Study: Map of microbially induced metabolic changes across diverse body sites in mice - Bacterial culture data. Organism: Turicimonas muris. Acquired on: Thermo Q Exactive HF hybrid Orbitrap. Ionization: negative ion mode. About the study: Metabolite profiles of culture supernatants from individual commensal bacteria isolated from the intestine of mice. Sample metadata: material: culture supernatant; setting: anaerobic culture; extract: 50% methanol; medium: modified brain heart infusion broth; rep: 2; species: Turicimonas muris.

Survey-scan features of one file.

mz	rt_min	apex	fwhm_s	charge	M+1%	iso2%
110.035	5.60	1.9e4	19	-	-	-
86.792	5.60	1.5e4	12	-	-	-
430.254	5.60	1.5e4	5	-	-	-
386.946	5.60	1.4e4	10	-	-	-
87.226	5.60	1.4e4	9	-	-	-
322.977	5.60	1.3e4	13	-	-	-
288.119	5.60	1.1e4	3	-	-	-
390.124	5.61	1.8e4	12	-	-	-
232.959	5.61	1.4e4	13	-	-	-
295.923	5.61	1.3e4	19	-	-	-
329.134	5.61	1.3e4	6	-	-	-
266.920	5.61	1.1e4	11	-	-	-
392.142	5.62	4.8e4	3	-	-	-
278.944	5.62	4.4e4	14	-	-	-
306.998	5.62	1.9e4	6	-	-	-
308.995	5.62	1.1e4	5	-	-	-
128.932	5.63	1.1e5	4	-	-	-
259.092	5.63	3.4e4	6	-	-	-
87.026	5.63	2.1e4	8	-	-	-
82.946	5.63	1.7e4	4	-	-	-
130.929	5.63	1.4e4	4	-	-	-
84.943	5.63	1.4e4	3	-	-	-
87.023	5.65	1.0e5	5	-	-	-
146.959	5.65	2.0e4	22	-	-	-
322.072	5.65	1.9e4	39	-	-	-
88.013	5.65	1.6e4	8	-	-	-
342.165	5.66	9.0e4	5	1	15	-
190.017	5.66	4.6e4	7	-	-	-
291.097	5.66	3.8e4	6	1	16	-
194.006	5.66	2.5e4	18	-	-	-
227.078	5.66	2.1e4	5	-	-	-
87.015	5.66	2.0e4	4	-	-	-
87.002	5.66	1.9e4	9	-	-	-
315.093	5.66	1.8e4	5	-	-	-
372.139	5.66	1.7e4	5	-	-	-
112.040	5.66	1.3e4	6	-	-	-
192.944	5.66	1.2e4	22	-	-	-
184.991	5.66	1.2e4	14	-	-	-
231.941	5.66	1.2e4	27	-	-	-
394.121	5.66	1.2e4	3	-	-	-
609.286	5.66	1.1e4	3	-	-	-
87.024	5.67	8.5e4	3	-	-	-
275.951	5.67	1.1e4	4	-	-	-
227.048	5.68	3.5e4	4	-	-	-
188.056	5.68	3.4e4	5	-	-	-
456.208	5.68	3.1e4	5	-	-	-
404.169	5.68	2.4e4	4	-	-	-
87.015	5.68	2.3e4	16	-	-	-
425.202	5.69	5.2e4	4	1	17	-
440.101	5.69	4.2e4	26	1	18	-
376.150	5.69	3.3e4	4	-	-	-
263.102	5.69	2.6e4	4	-	-	-
216.050	5.69	2.0e4	6	-	-	-
368.192	5.69	2.0e4	5	-	-	-
453.208	5.69	1.9e4	5	-	-	-
384.946	5.69	1.6e4	12	-	-	-
173.056	5.69	1.5e4	7	-	-	-
214.978	5.69	1.3e4	10	-	-	-
207.912	5.69	1.3e4	31	-	-	-
414.198	5.69	1.3e4	4	-	-	-
190.887	5.69	1.3e4	32	-	-	-
254.964	5.69	1.2e4	18	-	-	-
273.144	5.69	1.0e4	13	-	-	-
127.001	5.70	9.9e4	35	-	-	-
234.938	5.70	9.8e4	22	-	-	-
264.993	5.70	8.2e4	18	1	10	-
266.087	5.70	6.7e4	14	-	-	-
373.117	5.70	4.1e4	17	-	-	-
425.239	5.70	3.2e4	4	1	21	-
162.067	5.70	2.5e4	41	-	-	-
188.933	5.70	2.1e4	5	-	-	-
373.113	5.70	2.0e4	15	-	-	-
344.936	5.70	1.5e4	18	-	-	-
374.990	5.70	1.5e4	16	-	-	-
332.980	5.70	1.4e4	25	-	-	-
284.160	5.70	1.4e4	5	-	-	-
327.092	5.70	1.2e4	14	-	-	-
219.044	5.70	1.2e4	16	-	-	-
233.941	5.70	1.1e4	8	-	-	-
332.124	5.71	7.0e4	4	1	16	-
217.047	5.71	4.7e4	13	-	-	-
171.986	5.71	3.8e4	33	-	-	-
257.113	5.71	2.8e4	5	-	-	-
342.935	5.71	2.8e4	28	-	-	-
246.061	5.71	1.8e4	5	-	-	-
302.925	5.71	1.6e4	19	-	-	-
328.150	5.72	8.4e4	4	1	15	-
86.993	5.72	4.3e4	4	-	-	-
160.941	5.72	1.0e4	17	-	-	-
87.023	5.74	1.0e5	9	-	-	-
227.076	5.74	2.8e4	12	-	-	-
159.866	5.75	1.7e4	18	-	-	-
87.023	5.76	4.9e4	8	-	-	-
112.051	5.76	2.1e4	6	-	-	-
152.057	5.76	1.1e4	10	-	-	-
305.098	5.78	2.2e4	8	-	-	-
86.994	5.79	3.4e4	4	-	-	-
344.057	5.79	1.7e4	8	-	-	-
254.012	5.79	1.1e4	6	-	-	-
459.317	5.80	1.0e5	3	1	22	-
